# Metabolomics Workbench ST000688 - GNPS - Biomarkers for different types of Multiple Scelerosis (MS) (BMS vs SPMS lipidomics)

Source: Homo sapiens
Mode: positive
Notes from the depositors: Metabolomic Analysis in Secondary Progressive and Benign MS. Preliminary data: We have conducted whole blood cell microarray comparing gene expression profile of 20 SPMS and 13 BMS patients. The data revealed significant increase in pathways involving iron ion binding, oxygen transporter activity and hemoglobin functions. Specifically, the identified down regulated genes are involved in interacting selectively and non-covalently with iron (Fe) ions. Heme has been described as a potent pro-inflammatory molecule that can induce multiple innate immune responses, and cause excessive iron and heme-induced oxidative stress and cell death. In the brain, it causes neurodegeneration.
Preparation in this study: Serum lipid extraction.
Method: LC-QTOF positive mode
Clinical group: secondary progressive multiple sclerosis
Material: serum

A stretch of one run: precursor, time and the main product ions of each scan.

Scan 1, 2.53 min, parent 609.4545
mz_values = [86.0976, 184.0730, 185.0809, 203.1406, 219.1737, 315.1935, 319.1989, 327.2257, 339.2252, 355.2228, 421.3620, 445.3361, 487.2857, 489.3228, 490.2868, 507.3348, 510.4406, 524.3669, 527.2229, 538.3828, 549.1981, 549.3673, 549.4633, 551.3897, 556.4443, 573.4575, 574.4512, 577.4119, 579.2929, 579.7900, 591.4375, 591.4622, 591.4986, 592.3463, 592.4589, 609.4602];
intensity_values = [7, 3, 1, 1, 6, 1, 1, 16, 1, 1, 1, 3, 1, 11, 1, 5, 1, 2, 1, 3, 1, 7, 1, 2, 1, 2, 4, 1, 1, 1, 1, 3, 1, 2, 6, 100];

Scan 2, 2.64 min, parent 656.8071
mz_values = [337.0237, 393.0850, 525.1787, 526.1819, 527.1849, 528.1868, 581.2409, 582.2418, 583.2458, 584.2500, 637.3039, 638.3080, 639.3086, 640.3129, 648.2944, 654.3305, 656.8091];
intensity_values = [3, 3, 11, 4, 7, 5, 42, 12, 17, 30, 100, 24, 32, 90, 3, 12, 18];

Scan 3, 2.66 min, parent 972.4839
mz_values = [581.2411, 637.3044, 638.3090, 654.3314, 655.3357, 972.4828];
intensity_values = [13, 100, 20, 26, 5, 14];

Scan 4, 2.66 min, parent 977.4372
mz_values = [659.2875, 659.7872, 660.2910, 977.4362];
intensity_values = [100, 3, 21, 75];

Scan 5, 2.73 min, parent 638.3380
mz_values = [337.0240, 338.0276, 393.0866, 394.0901, 469.1172, 470.1216, 525.1799, 526.1837, 581.2426, 582.2462];
intensity_values = [10, 5, 9, 7, 4, 6, 12, 32, 20, 100];

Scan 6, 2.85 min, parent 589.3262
mz_values = [59.0625, 531.2742, 589.3274];
intensity_values = [40, 1, 100];

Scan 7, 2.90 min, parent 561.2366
mz_values = [104.1063, 184.0714, 279.2309, 293.2408, 417.3703, 419.3871, 447.4366, 463.3834, 501.3068, 501.4319, 502.3000, 525.4670, 543.4786, 559.4098, 561.2372];
intensity_values = [1, 1, 1, 1, 1, 1, 1, 1, 1, 1, 5, 1, 3, 1, 100];

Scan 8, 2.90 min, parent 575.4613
mz_values = [88.1117, 97.1047, 119.0856, 121.0996, 125.0954, 171.0986, 177.1629, 229.1957, 265.2110, 271.2413, 279.2299, 295.2294, 377.0906, 385.3460, 389.3355, 403.3565, 433.1512, 433.3319, 447.3445, 459.3829, 461.3585, 471.3568, 487.3799, 503.4248, 511.4515, 515.2302, 515.3352, 515.4515, 521.4310, 531.2758, 539.4470, 540.4531, 543.4006, 557.4554, 573.6348, 575.4637];
intensity_values = [1, 1, 1, 1, 1, 2, 1, 1, 1, 1, 1, 1, 1, 1, 1, 2, 3, 3, 2, 1, 3, 1, 1, 1, 1, 1, 1, 1, 3, 4, 6, 1, 1, 19, 1, 100];

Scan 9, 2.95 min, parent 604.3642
mz_values = [74.0976, 88.1127, 119.0846, 147.1200, 184.0736, 306.2664, 321.2632, 322.2621, 323.2753, 324.2793, 326.2739, 397.2065, 399.2370, 411.1943, 441.3280, 459.3468, 487.2831, 503.3344, 526.4740, 531.2710, 544.2901, 544.3774, 546.3582, 563.2385, 563.2598, 586.4856, 586.5253, 587.3226, 604.3622];
intensity_values = [29, 2, 3, 1, 2, 1, 1, 2, 23, 21, 1, 1, 1, 2, 2, 1, 1, 1, 1, 10, 1, 5, 1, 2, 1, 4, 1, 1, 100];

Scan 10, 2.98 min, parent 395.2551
mz_values = [121.1025, 133.0851, 177.1148, 195.1199, 335.2274, 353.2411, 359.3000, 363.2876, 363.3193, 377.3087, 377.3300, 377.3421, 395.2551];
intensity_values = [4, 4, 3, 6, 2, 5, 3, 5, 7, 5, 3, 13, 100];

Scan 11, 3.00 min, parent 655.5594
mz_values = [59.0628, 125.1087, 470.1161, 526.1839, 581.2366, 582.2451, 595.2945, 638.3069, 655.5638];
intensity_values = [11, 2, 2, 9, 11, 36, 4, 100, 83];

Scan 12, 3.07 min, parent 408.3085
mz_values = [81.0197, 94.0286, 108.0435, 122.0570, 133.0862, 136.0711, 137.0797, 150.0881, 164.1037, 177.1044, 178.1191, 179.1272, 192.1348, 195.1210, 206.1518, 220.1666, 221.1743, 222.1818, 236.1638, 248.1635, 249.1671, 250.1763, 266.1720, 278.2102, 362.3009, 391.3408, 406.2915, 408.3065];
intensity_values = [13, 6, 3, 2, 6, 4, 3, 4, 4, 3, 10, 5, 6, 14, 10, 7, 69, 4, 6, 10, 4, 100, 40, 6, 20, 12, 12, 75];

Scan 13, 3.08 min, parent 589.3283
mz_values = [59.0617, 317.2118, 319.2191, 393.0867, 429.3638, 529.3568, 531.2745, 571.4675, 589.3268];
intensity_values = [43, 1, 1, 2, 2, 1, 3, 1, 100];

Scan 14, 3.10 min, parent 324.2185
mz_values = [115.0805, 121.0344, 149.0222, 205.0849, 263.9887, 279.1540, 289.1942];
intensity_values = [4, 7, 100, 41, 8, 56, 12];

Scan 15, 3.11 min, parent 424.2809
mz_values = [237.1478, 239.1478, 323.2261, 341.2365, 359.2490, 364.2522, 383.2496, 383.2811, 407.3333, 424.2802];
intensity_values = [4, 3, 100, 46, 8, 4, 9, 5, 3, 9];

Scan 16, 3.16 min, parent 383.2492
mz_values = [301.1404, 323.2245, 341.2345, 359.2460, 383.2546];
intensity_values = [2, 100, 46, 6, 27];

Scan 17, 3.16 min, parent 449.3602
mz_values = [59.0623, 104.9927, 243.0144, 315.2245, 325.2575, 367.2807, 389.2609, 407.2575, 413.3335, 431.3395, 431.3842, 449.3592];
intensity_values = [4, 15, 2, 7, 2, 100, 36, 8, 6, 5, 7, 79];

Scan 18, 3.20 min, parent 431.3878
mz_values = [97.1037, 135.0814, 137.0951, 165.0895, 279.1180, 311.2929, 312.3010, 330.2468, 335.1781, 396.9531, 413.3461, 413.3748, 431.3878];
intensity_values = [4, 1, 4, 61, 2, 1, 4, 6, 1, 2, 2, 3, 100];

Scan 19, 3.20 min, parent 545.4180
mz_values = [119.0842, 247.1650, 267.1902, 273.1818, 293.2116, 295.2239, 301.2133, 309.2122, 319.2238, 321.2367, 323.2238, 419.3888, 425.2057, 433.4056, 443.2278, 447.4242, 485.2067, 485.2693, 486.2677, 509.4730, 527.4068, 527.4824, 543.4582, 543.6451, 543.6746, 543.6974, 543.7155, 545.4161];
intensity_values = [1, 1, 1, 4, 1, 9, 1, 1, 1, 5, 1, 1, 1, 1, 1, 1, 1, 1, 1, 2, 1, 7, 1, 2, 1, 1, 1, 100];

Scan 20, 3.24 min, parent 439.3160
mz_values = [169.0247, 239.1479, 240.1485, 250.1774, 336.1789, 338.2008, 351.3114, 356.2120, 374.2269, 376.3129, 379.2245, 398.2569, 407.3470, 422.2789, 439.3174];
intensity_values = [2, 2, 4, 3, 2, 39, 6, 9, 2, 4, 6, 2, 1, 1, 100];

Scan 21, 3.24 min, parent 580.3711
mz_values = [69.0729, 83.0919, 97.1025, 125.0958, 147.1162, 153.0959, 171.1009, 214.1465, 219.1733, 263.2339, 265.2143, 301.1414, 302.1465, 302.1691, 392.3980, 406.3691, 420.3496, 446.3280, 446.4115, 520.3481, 524.3691, 526.4750, 527.4888, 534.4229, 544.4798, 545.4969, 562.4935, 563.3887, 563.4971, 580.3636];
intensity_values = [2, 2, 11, 8, 3, 5, 22, 4, 62, 7, 4, 19, 28, 3, 21, 5, 7, 5, 5, 5, 12, 12, 25, 8, 33, 49, 100, 18, 9, 55];

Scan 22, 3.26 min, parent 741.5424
mz_values = [184.0723, 219.1756, 220.1745, 309.2168, 327.2182, 397.2838, 443.2741, 456.3361, 522.3323, 558.4752, 667.5099, 681.4090, 681.4717, 681.4901, 682.4675, 741.5398];
intensity_values = [7, 1, 1, 2, 3, 2, 1, 1, 5, 1, 2, 1, 2, 2, 2, 100];

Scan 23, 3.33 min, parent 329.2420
mz_values = [91.0561, 98.9853, 111.0787, 121.0317, 121.0398, 133.0993, 149.0249, 174.9900, 176.9899, 244.9278, 251.0028, 252.9968, 269.1891, 284.2911, 294.2073, 312.2938, 329.2435];
intensity_values = [2, 25, 1, 4, 1, 1, 33, 13, 6, 3, 14, 12, 1, 3, 2, 2, 100];

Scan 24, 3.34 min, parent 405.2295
mz_values = [67.0534, 95.0867, 109.0984, 149.0253, 153.1251, 323.2295, 344.9312, 364.2163, 405.2276];
intensity_values = [2, 1, 4, 2, 1, 3, 7, 5, 100];

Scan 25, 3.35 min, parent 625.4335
mz_values = [100.1140, 279.1165, 505.1932, 509.1885, 565.2463, 565.3608, 583.3586, 589.5193, 607.4570, 625.4305];
intensity_values = [2, 3, 7, 9, 22, 22, 7, 4, 6, 100];

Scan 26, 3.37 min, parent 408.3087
mz_values = [81.0197, 81.0334, 89.0597, 94.0261, 122.0666, 123.0658, 133.0830, 136.0712, 137.0791, 149.0225, 150.0879, 151.0957, 164.1020, 167.0316, 177.1129, 178.1174, 179.1264, 192.1335, 195.1217, 206.1520, 220.1674, 221.1750, 222.1837, 236.1649, 248.1642, 250.1772, 266.1706, 266.1861, 294.1698, 349.2353, 362.2958, 362.3096, 391.2864, 391.3451, 408.3103];
intensity_values = [19, 4, 3, 7, 4, 3, 6, 2, 3, 47, 6, 5, 4, 4, 7, 12, 3, 3, 22, 8, 16, 91, 11, 4, 5, 100, 15, 8, 3, 2, 5, 16, 10, 22, 68];

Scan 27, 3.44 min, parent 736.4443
mz_values = [83.0850, 100.1123, 353.1861, 525.2125, 581.2778, 637.3413, 736.4415];
intensity_values = [1, 11, 3, 1, 6, 49, 100];

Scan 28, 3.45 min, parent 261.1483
mz_values = [88.1133, 98.9750, 99.9794, 140.0012, 140.9832, 141.0038, 158.0105, 158.9942, 159.0352, 159.9993, 160.0351, 201.0634, 219.0825];
intensity_values = [4, 100, 9, 40, 3, 8, 6, 37, 29, 3, 41, 12, 7];

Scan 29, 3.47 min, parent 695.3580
mz_values = [59.0624, 580.5365, 581.2668, 635.3894, 635.4556, 637.3192, 637.3472, 677.4399, 693.1302, 695.3590];
intensity_values = [11, 2, 1, 2, 5, 1, 2, 2, 1, 100];

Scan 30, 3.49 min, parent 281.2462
mz_values = [57.0709, 65.0374, 69.0700, 95.0830, 109.1031, 121.0269, 122.0308, 123.0350, 135.0794, 147.1148, 149.0224, 150.0256, 151.0274, 161.0388, 165.1281, 207.0901, 245.2234, 281.2444];
intensity_values = [2, 2, 2, 2, 4, 7, 4, 9, 2, 2, 49, 76, 100, 2, 4, 14, 5, 20];
